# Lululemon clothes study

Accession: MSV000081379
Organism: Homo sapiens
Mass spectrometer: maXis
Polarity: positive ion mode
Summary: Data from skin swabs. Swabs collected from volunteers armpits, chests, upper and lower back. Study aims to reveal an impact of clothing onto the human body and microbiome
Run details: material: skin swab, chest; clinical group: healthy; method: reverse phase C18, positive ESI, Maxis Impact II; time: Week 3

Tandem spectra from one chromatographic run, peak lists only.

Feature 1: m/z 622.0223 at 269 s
#Mass  Abundance
160.0457  12
211.1225  11
227.1212  10
283.1749  11
289.9514  11
296.9270  15
311.1682  16
381.1182  12
407.2496  11
419.2038  12
494.1791  11
589.2936  11
603.3412  11
606.3401  16
614.3251  17
619.3242  12
620.3387  15
622.0260  100

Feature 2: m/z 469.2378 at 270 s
#Mass  Abundance
97.0609  21
111.0830  18
125.1001  21
225.0998  19
227.1365  19
234.0064  17
236.1958  19
279.0415  19
283.1683  18
325.1510  18
349.1308  17
390.1088  23
409.2376  19
424.1235  20
433.2458  21
454.1793  19
467.2263  30
469.2434  100

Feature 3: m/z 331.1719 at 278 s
#Mass  Abundance
107.0466  20
109.0213  17
113.0594  100
114.0602  21
119.0870  24
135.1161  13
149.0605  28
194.0712  20
219.0347  17
226.0965  16
240.1549  21
240.2320  14
279.2361  17
295.2282  11
297.2162  17
312.2119  22
315.2163  13
329.1933  12

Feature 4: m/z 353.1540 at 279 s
#Mass  Abundance
99.0468  26
107.0920  24
167.1090  19
168.1142  19
179.1046  26
205.1673  16
242.9374  18
259.1762  34
295.1906  16
305.1618  16
319.1967  18
329.1898  16
333.2018  21
335.2151  17
349.1578  22
351.1776  13
351.2134  29
353.1562  100

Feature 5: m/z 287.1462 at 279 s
#Mass  Abundance
100.0781  14
106.0538  20
107.0508  22
113.0599  100
114.0610  49
128.1052  27
187.0368  4
201.1622  20
223.1953  12
240.2306  39
241.2377  39
251.0779  21
254.1418  12
269.2168  21
271.1501  11
281.1152  15
285.2937  19

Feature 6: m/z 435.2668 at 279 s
#Mass  Abundance
93.0712  23
99.1003  28
155.1315  22
165.0812  26
167.0315  25
197.0819  22
217.0821  23
217.1437  30
229.0497  27
245.1400  32
276.1853  22
292.1873  22
300.1382  30
305.1792  25
314.2032  30
319.2038  23
410.0569  23
435.2713  100

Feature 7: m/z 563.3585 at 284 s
#Mass  Abundance
83.0491  29
87.0470  21
177.0583  22
188.1030  35
203.1326  21
271.0854  24
303.1642  24
337.1937  38
361.0834  22
371.1735  31
377.1597  22
507.3036  24
528.9980  35
529.3829  22
557.2993  29
560.3342  23
561.3450  64
563.3655  100

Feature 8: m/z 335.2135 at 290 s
#Mass  Abundance
153.0720  21
197.0817  24
233.0755  14
244.0621  27
253.1361  17
263.1377  18
271.1708  21
279.2282  12
335.2177  100

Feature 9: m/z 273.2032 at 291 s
#Mass  Abundance
95.0874  14
95.1010  18
113.0562  12
117.0556  100
117.0807  10
118.0610  11
137.0672  15
181.1595  10
191.0861  9
213.1326  18
219.1137  15
239.0753  8
241.0686  11
245.8726  11
254.2408  12
255.1835  10
255.2567  18
273.2023  88

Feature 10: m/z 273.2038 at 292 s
#Mass  Abundance
87.0823  17
97.1061  15
117.0556  100
118.0577  15
119.0587  15
155.1065  16
158.9721  10
163.1446  16
167.0880  11
175.1422  13
183.1434  11
193.1705  17
211.0159  19
211.2069  11
219.2173  11
236.2053  10
254.2447  31
273.2039  78

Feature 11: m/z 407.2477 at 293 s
#Mass  Abundance
95.0488  53
121.0403  100
149.0968  42
170.9924  39
173.0977  51
181.0553  65
184.0797  47
203.1383  44
204.1529  53
227.1396  42
240.0837  47
249.1407  54
251.0745  53
277.1091  47
389.0952  49
389.2409  79
390.2374  39
405.2365  47

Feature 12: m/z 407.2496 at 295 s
#Mass  Abundance
99.0403  26
135.0951  32
143.1106  25
162.9208  23
163.0378  23
165.0835  24
202.9424  36
209.1454  21
213.0486  28
240.0928  26
249.1501  27
271.9813  25
279.2267  24
300.0136  34
340.2909  23
347.9304  23
405.2206  25
407.2520  100

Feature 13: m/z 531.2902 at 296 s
#Mass  Abundance
208.1010  29
223.1293  21
235.2174  24
250.1126  20
253.1389  22
255.0595  23
265.1958  19
277.1428  100
277.1742  40
278.1431  31
309.1608  29
342.2182  20
371.1808  20
372.2981  26
456.2061  23
488.0845  27
494.2723  20
514.2883  27

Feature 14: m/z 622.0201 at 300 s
#Mass  Abundance
148.1135  35
199.1361  30
239.1464  34
245.0772  30
247.1704  32
247.9318  38
269.9389  32
287.0692  31
301.0907  37
307.1508  41
311.9440  30
344.1516  37
363.0309  30
382.9988  31
393.9694  34
399.6660  35
455.1436  35
619.3845  100

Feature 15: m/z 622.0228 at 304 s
#Mass  Abundance
99.0408  28
121.0990  24
200.0816  34
254.9295  25
271.1806  32
276.1585  25
329.9522  24
332.0356  33
334.9267  33
367.2285  32
391.1642  25
393.1835  30
395.2356  26
441.2650  33
545.3649  26
588.7776  29
619.3579  39
622.0295  100

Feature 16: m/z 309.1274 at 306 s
#Mass  Abundance
109.1062  6
111.9746  7
137.1278  6
163.1494  9
175.1550  5
179.1040  10
191.1438  7
193.1203  6
208.8629  6
235.0768  7
235.1714  6
247.0887  7
253.1419  6
257.1851  6
287.0486  4
291.1866  6
291.2137  4
309.1304  100

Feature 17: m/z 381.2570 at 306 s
#Mass  Abundance
181.0710  61
204.0984  52
242.1023  100
249.1559  48
274.9249  45
283.0542  39
311.2194  57
312.2144  52
346.2824  45
360.1411  55
361.3250  45
365.1927  52
369.1957  55
379.2349  39

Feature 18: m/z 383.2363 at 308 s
#Mass  Abundance
121.0812  15
168.1084  23
181.1352  12
187.1124  14
189.1281  12
193.0897  16
236.1373  14
283.0139  14
284.1172  19
287.1361  20
289.1983  19
295.2066  16
309.1534  14
325.1146  15
367.2466  14
381.2257  12
381.2617  38
383.2371  100

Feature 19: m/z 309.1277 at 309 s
#Mass  Abundance
157.0019  5
163.1113  8
173.1236  8
223.1327  9
228.1156  10
233.1906  7
235.0952  8
275.1264  7
291.2036  8
292.2172  7
293.2120  8
293.2495  7
307.1505  5
307.1854  9
309.1296  100

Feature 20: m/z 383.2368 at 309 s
#Mass  Abundance
136.9180  16
175.9783  19
181.0844  15
197.0422  17
217.1489  17
227.1542  17
229.0490  15
236.0825  22
238.1524  15
290.1510  15
294.1745  17
313.1653  18
316.1681  20
319.0997  18
344.8905  15
381.2266  18
381.2971  15
383.2413  100

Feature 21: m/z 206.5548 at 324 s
#Mass  Abundance
105.0346  100
105.0552  14
160.9947  14
161.9943  12
179.0031  35
194.9737  23
195.0460  20
197.0144  49
201.9818  20
204.0504  4

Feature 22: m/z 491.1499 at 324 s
#Mass  Abundance
105.0333  11
149.0586  24
150.0648  5
160.9926  5
161.9931  6
178.9990  10
197.0173  4
215.0210  4
267.0538  17
285.0658  7
334.0964  100
335.0975  17
336.0955  9
345.0644  5
371.0817  9
389.0968  8
475.1041  15
476.1017  5

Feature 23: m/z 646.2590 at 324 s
#Mass  Abundance
105.0296  4
149.0592  84
150.0646  15
315.1224  59
316.1245  26
332.1470  14
333.1527  5
335.2168  4
337.1042  100

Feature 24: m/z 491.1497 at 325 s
#Mass  Abundance
105.0352  22
106.0392  6
149.0585  19
160.9887  11
178.9978  12
215.0251  4
267.0500  11
285.0659  7
319.0361  7
327.0069  5
334.0957  100
334.1871  4
335.1028  9
336.0870  9
371.0747  11
389.0894  5
475.1040  18
476.1186  5

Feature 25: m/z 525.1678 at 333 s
#Mass  Abundance
143.1129  24
147.1191  16
155.1039  19
190.0828  13
190.1789  13
233.0845  11
265.1863  13
312.1786  15
325.1800  13
329.1133  13
331.2121  13
463.0932  13
487.3341  12
502.1628  12
502.2386  16
507.3644  12
523.3282  21
525.1746  100

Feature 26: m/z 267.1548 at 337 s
#Mass  Abundance
98.0661  26
135.1182  22
166.0944  12
205.1898  22
207.2076  18
215.1816  18
230.1930  9
251.1628  8
251.2006  26
263.0664  16
267.1581  100

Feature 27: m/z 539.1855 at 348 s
#Mass  Abundance
133.0981  14
166.9361  13
195.0989  16
209.1195  28
224.1034  14
226.1532  15
236.2084  16
237.0569  16
268.1653  18
273.1387  18
280.1707  14
314.2805  14
321.1491  23
340.2432  18
399.2404  16
523.2928  16
537.3526  18
539.1887  100

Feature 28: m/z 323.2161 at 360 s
#Mass  Abundance
94.0726  12
109.0667  14
125.0957  10
165.1140  11
199.1669  13
229.0732  10
261.0963  10
288.1227  6
305.0774  10
321.1700  9
323.2169  100

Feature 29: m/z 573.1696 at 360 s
#Mass  Abundance
129.0510  8
139.0750  7
156.1049  7
231.1667  9
233.0783  11
234.0786  6
253.0280  7
277.1352  6
319.2314  7
361.1889  6
381.0881  10
385.1919  6
411.2906  8
421.1511  9
421.1838  6
539.0065  7
552.1470  8
573.1729  100

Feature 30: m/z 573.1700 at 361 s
#Mass  Abundance
149.0576  8
179.0081  9
183.0999  11
231.0455  7
231.0939  8
233.0725  10
248.0852  6
293.2154  9
307.2063  9
342.0854  10
362.2000  8
382.1024  7
425.1245  6
451.1284  11
455.7380  8
537.0062  6
550.2112  9
573.1728  100

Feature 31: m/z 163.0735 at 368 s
#Mass  Abundance
105.0334  66
163.0760  100

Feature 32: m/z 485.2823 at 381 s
#Mass  Abundance
127.1452  52
141.0239  62
146.0941  71
159.1225  67
163.1138  73
166.0878  100
195.0791  71
200.0954  62
202.1401  71
228.0855  52
255.0339  62
297.3287  65
300.1477  58
347.2207  54
359.2083  54
411.2260  77
435.2150  56
451.0820  62

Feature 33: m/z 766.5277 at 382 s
#Mass  Abundance
93.0708  30
133.0879  59
165.0869  20
175.0970  19
219.1195  20
247.2061  51
255.1643  18
309.1991  18
323.2646  20
371.1537  20
443.2198  20
456.2738  22
575.4050  21
624.3261  20
677.3248  23
724.9023  18
764.1479  18
766.5261  100

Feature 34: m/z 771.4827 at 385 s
#Mass  Abundance
83.0492  19
117.0916  22
255.1768  25
257.1377  18
271.1477  18
277.1488  19
323.1900  22
334.8355  25
341.1069  22
385.3018  18
393.1557  19
525.2534  20
553.2198  22
575.2724  17
697.3798  24
710.3398  18
769.4820  19
771.4857  100

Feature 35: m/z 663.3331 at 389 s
#Mass  Abundance
111.0725  24
144.1319  23
176.1501  22
227.0912  21
237.1087  21
237.2222  25
291.2274  27
327.1975  22
337.1202  29
374.2797  22
411.0929  36
419.1592  30
454.3364  29
535.3465  26
575.3673  23
603.4606  24
661.4561  30
663.3342  100

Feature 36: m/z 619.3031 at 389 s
#Mass  Abundance
103.0905  20
135.1158  29
137.1326  26
173.1552  21
193.1425  23
203.1806  20
265.9293  21
267.9333  25
304.9940  20
354.9373  23
357.1356  21
415.1771  21
455.9892  26
478.0047  23
539.4136  19
540.0197  23
603.3040  20
619.3107  100

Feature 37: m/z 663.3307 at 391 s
#Mass  Abundance
107.0855  14
167.1082  20
176.1025  17
178.1380  17
221.1465  16
230.8307  17
233.0842  19
270.2561  14
273.1678  14
335.1885  16
363.2469  14
411.3148  20
493.3826  15
527.2399  14
543.3840  22
544.3932  15
563.3450  16
663.3389  100

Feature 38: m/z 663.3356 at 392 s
#Mass  Abundance
121.0987  30
205.1551  33
229.1301  30
323.0889  31
371.1572  26
413.3201  35
434.2636  23
459.2688  24
540.2827  30
543.3833  27
561.1769  29
565.1372  30
583.3859  24
597.3551  30
622.3865  28
623.4005  36
649.3873  28
663.3323  100

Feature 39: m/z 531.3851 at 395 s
#Mass  Abundance
118.9870  15
138.0976  20
146.9816  19
183.2161  14
205.9666  15
248.2488  16
283.1085  17
284.1750  15
307.2419  16
321.2491  17
336.8173  20
346.8318  20
378.2126  16
399.2683  14
507.4919  19
519.0284  19
529.3698  14
531.3867  100

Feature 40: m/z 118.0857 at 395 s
#Mass  Abundance
111.3120  31
118.0863  100

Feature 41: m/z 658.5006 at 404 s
#Mass  Abundance
83.0474  29
85.1034  24
89.0596  32
117.0939  29
133.0854  32
151.1000  22
161.0201  32
177.1102  20
221.1440  24
288.8911  22
315.2912  26
460.2910  20
472.9770  23
535.3383  21
544.8723  23
618.7622  23
641.7896  26
658.5076  100

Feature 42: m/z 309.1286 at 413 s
#Mass  Abundance
153.0174  22
157.0841  24
171.1300  15
198.9447  21
276.8698  17
291.1898  25
293.2119  23
307.2516  13
309.1314  100

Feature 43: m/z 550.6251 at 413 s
#Mass  Abundance
117.0965  22
133.0852  16
175.1312  15
217.1194  13
237.9741  17
282.8163  18
298.3515  14
327.2007  16
342.7965  14
401.2156  15
429.2651  14
436.8448  16
440.4652  14
473.3438  15
510.7487  23
536.9922  14
548.7033  18
550.6308  100

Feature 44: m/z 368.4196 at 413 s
#Mass  Abundance
115.9606  21
170.9946  27
174.9810  12
247.8123  17
307.2236  24
311.2615  14
324.3294  28
331.0122  27
332.0746  19
338.9066  14
343.2022  30
352.8128  19
368.4218  100

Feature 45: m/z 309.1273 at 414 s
#Mass  Abundance
165.1318  12
213.0540  13
220.8356  3
223.0964  8
228.0254  13
261.2185  8
269.0984  16
284.9538  6
307.1435  19
307.2238  9
307.2657  6
309.1308  100

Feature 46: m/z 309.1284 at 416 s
#Mass  Abundance
96.9392  12
162.9028  10
201.8542  9
223.1173  9
231.0335  11
251.1309  12
258.8582  8
272.8816  14
291.8088  13
292.0368  6
305.9859  8
307.1610  8
309.1299  100

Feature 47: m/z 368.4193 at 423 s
#Mass  Abundance
90.9754  22
101.0746  23
163.0276  21
193.1261  21
248.8892  23
268.2618  25
301.1115  12
309.2486  15
324.3152  19
368.4227  100

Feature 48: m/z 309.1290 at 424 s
#Mass  Abundance
97.1021  9
158.9317  12
237.1118  10
249.9174  13
251.1059  5
255.0977  7
260.9966  7
261.1833  7
263.2407  6
277.2148  5
277.8751  12
290.9659  7
307.1611  8
307.2554  6
309.1320  100

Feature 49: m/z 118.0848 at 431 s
#Mass  Abundance
100.5066  30
115.9607  22
118.0855  100

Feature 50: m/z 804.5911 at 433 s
#Mass  Abundance
115.0886  19
115.1106  69
116.1138  17
117.0901  61
173.1528  100
174.1577  33
175.1337  42
176.1367  19
233.1722  28
234.1751  19
235.1866  18
272.1962  17
289.2341  19
291.2107  18
301.2215  16
371.2341  22
424.3199  25
485.3526  16

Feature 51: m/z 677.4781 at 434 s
#Mass  Abundance
108.0687  11
181.0122  4
184.0726  7
203.1268  6
410.2939  4
449.2570  7
492.3838  3
503.6631  2
602.6099  3
633.7568  3
641.3396  4
643.0959  4
644.1316  4
652.9306  6
673.4957  8
673.5513  8
674.5452  4
677.4811  100

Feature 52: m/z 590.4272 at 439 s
#Mass  Abundance
97.1041  16
101.0605  14
163.0783  15
171.1172  20
178.9017  16
300.2963  15
361.9464  9
498.0119  23
564.8069  9
582.2812  16
585.0283  11
585.2499  13
587.4730  11
588.0689  13
588.3567  14
590.4320  100

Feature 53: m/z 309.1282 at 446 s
#Mass  Abundance
220.8596  10
225.2196  11
231.8730  16
239.9108  14
254.8753  17
258.8649  14
259.8688  14
291.2039  16
307.1474  19
309.1287  100

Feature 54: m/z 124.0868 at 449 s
#Mass  Abundance
119.8507  5
124.0886  100

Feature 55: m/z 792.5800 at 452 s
#Mass  Abundance
99.0783  26
115.1120  96
116.1137  24
117.0905  100
173.1526  98
174.1536  25
175.1309  42
213.1500  30
233.1740  63
234.1892  25
251.1845  25
289.2381  38
291.2133  34
347.2823  38
349.2546  35
350.3374  34
523.3876  36
790.6888  25

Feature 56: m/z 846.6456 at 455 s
#Mass  Abundance
97.0982  12
115.0755  14
115.1112  22
117.0786  16
173.1533  59
174.1577  12
175.1341  12
193.1454  13
231.1929  16
289.2327  12
389.0320  13
389.2402  14
403.7692  13
428.3173  12
441.2227  14
815.0695  22
815.5605  22
846.6499  100

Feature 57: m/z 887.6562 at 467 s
#Mass  Abundance
115.1109  62
117.0886  18
173.1532  100
174.1592  15
175.1316  17
176.1319  18
231.1954  53
233.1841  35
259.0573  18
289.2315  17
289.2656  21
291.2142  17
348.2946  18
395.2593  17
446.7284  18
727.5335  17
774.9997  16
887.6646  31

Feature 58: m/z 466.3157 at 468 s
#Mass  Abundance
80.9932  14
115.1074  15
117.0941  17
135.0882  13
173.1554  20
213.1097  13
213.9390  10
214.1517  14
243.1699  13
249.1941  12
268.7821  13
292.2176  10
301.7097  17
347.2621  12
369.2921  11
389.2543  10
447.2926  13
466.3206  100

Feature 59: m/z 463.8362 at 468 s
#Mass  Abundance
81.0272  75
115.1120  55
117.0679  52
173.1564  55
215.1379  93
228.1310  50
231.1957  57
247.1894  59
249.2193  57
272.2014  100
311.2095  50
311.2411  59
371.2234  50
371.2503  52
421.3520  55
429.2826  64
430.2780  55
455.3411  70

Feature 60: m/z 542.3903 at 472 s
#Mass  Abundance
81.0307  18
97.1040  15
99.0814  18
115.0725  15
115.1113  36
116.1130  15
117.0905  100
173.1518  43
174.1542  15
175.1314  50
231.1962  16
233.1699  18
273.1983  13
291.2172  21
293.0859  13
309.2295  14
350.2507  13
369.2562  15

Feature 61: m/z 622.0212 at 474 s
#Mass  Abundance
81.0299  33
101.0976  48
115.1111  100
115.1344  28
117.0920  75
173.1535  69
174.1530  32
175.1306  56
233.1754  45
301.2217  35
369.2647  57
399.2477  29
415.9767  32
429.2860  39
437.8155  37
447.2876  29
521.3575  34
524.1350  34

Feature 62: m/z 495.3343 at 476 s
#Mass  Abundance
81.0307  12
115.1101  10
133.0887  8
159.1427  11
160.1391  11
174.1761  13
185.1538  10
226.7703  13
369.2650  7
382.7727  9
387.2743  8
413.3209  9
431.3478  9
476.2910  10
487.8164  11
493.4007  9
495.3376  100

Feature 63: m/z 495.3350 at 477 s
#Mass  Abundance
81.0343  9
115.1124  10
147.0487  10
173.1540  17
174.1570  11
186.0242  11
191.1519  9
214.1510  9
232.2060  11
249.2028  10
255.1640  9
289.2366  12
347.2857  9
371.2407  14
444.2219  8
447.8431  11
449.7374  10
495.3409  100

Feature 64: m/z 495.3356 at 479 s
#Mass  Abundance
81.0305  11
113.0984  12
115.1106  30
116.1042  9
118.0889  10
158.9615  9
173.1549  25
175.1284  9
176.1472  11
191.1739  10
231.2106  9
272.7035  10
329.2425  10
375.7097  9
387.2342  11
431.7729  10
487.3272  10
495.3364  100

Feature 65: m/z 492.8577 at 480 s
#Mass  Abundance
81.0314  65
115.1117  58
117.0903  26
173.1552  100
173.1997  16
174.1445  19
174.1629  18
212.1772  17
231.1952  25
233.1703  33
251.1878  18
255.1566  16
270.3119  16
273.1647  22
383.9696  19
424.3286  17
484.3608  19
487.3262  25

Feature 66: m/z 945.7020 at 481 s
#Mass  Abundance
101.0987  13
115.1122  43
116.1152  16
117.0893  15
173.1530  100
173.1814  14
174.1471  14
175.1373  13
177.1469  17
191.1584  18
231.1448  15
231.1936  52
233.1652  18
249.2038  17
347.2691  16
481.3851  17
788.4957  20
945.7014  17

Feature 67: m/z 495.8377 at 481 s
#Mass  Abundance
115.1067  26
116.1216  34
117.0915  29
117.1109  17
173.1211  20
173.1473  25
232.1944  21
245.0802  23
249.2159  17
251.1815  22
300.9661  18
353.2436  16
365.2919  16
389.2401  17
419.0818  16
454.5233  16
480.7037  22
495.8413  100

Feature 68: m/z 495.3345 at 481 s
#Mass  Abundance
114.9785  14
115.0960  14
115.1109  16
117.0915  20
173.1541  37
213.1065  14
214.1543  27
250.2039  17
270.3162  18
272.2109  21
306.2578  19
349.2908  22
351.2214  16
375.7373  18
385.2545  15
457.8962  17
471.7338  14
495.3382  100

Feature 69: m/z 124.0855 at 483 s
#Mass  Abundance
117.9571  19
124.0863  100

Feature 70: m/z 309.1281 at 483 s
#Mass  Abundance
165.0525  14
209.1307  17
217.8429  25
255.1262  22
270.8424  18
309.1306  100

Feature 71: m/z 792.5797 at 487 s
#Mass  Abundance
101.0966  31
115.0756  14
115.1125  52
116.1172  11
117.0913  75
118.0953  18
173.1539  100
174.1552  12
175.1343  36
176.1343  13
231.1578  14
233.1756  24
249.2071  12
291.2151  19
349.2563  12
350.2635  10
425.3128  12
523.3818  12

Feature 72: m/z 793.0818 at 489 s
#Mass  Abundance
99.0804  29
115.0729  18
115.1110  75
117.0924  57
173.1532  100
175.1326  76
176.1319  15
231.1957  28
233.1743  46
243.1607  15
249.1753  15
291.2146  23
311.1042  17
350.2620  22
465.3456  17
505.3948  15
709.0615  16
787.5519  16

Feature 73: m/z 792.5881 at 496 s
#Mass  Abundance
100.0898  24
115.1111  70
116.0830  28
117.0905  100
134.1153  25
135.0995  23
159.1401  30
173.1507  57
175.1321  42
177.1532  31
231.1980  42
233.1734  44
283.1180  28
291.1696  24
291.2154  42
349.2621  34
367.2660  24
407.2859  25

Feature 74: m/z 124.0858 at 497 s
#Mass  Abundance
85.0775  25
124.0864  100
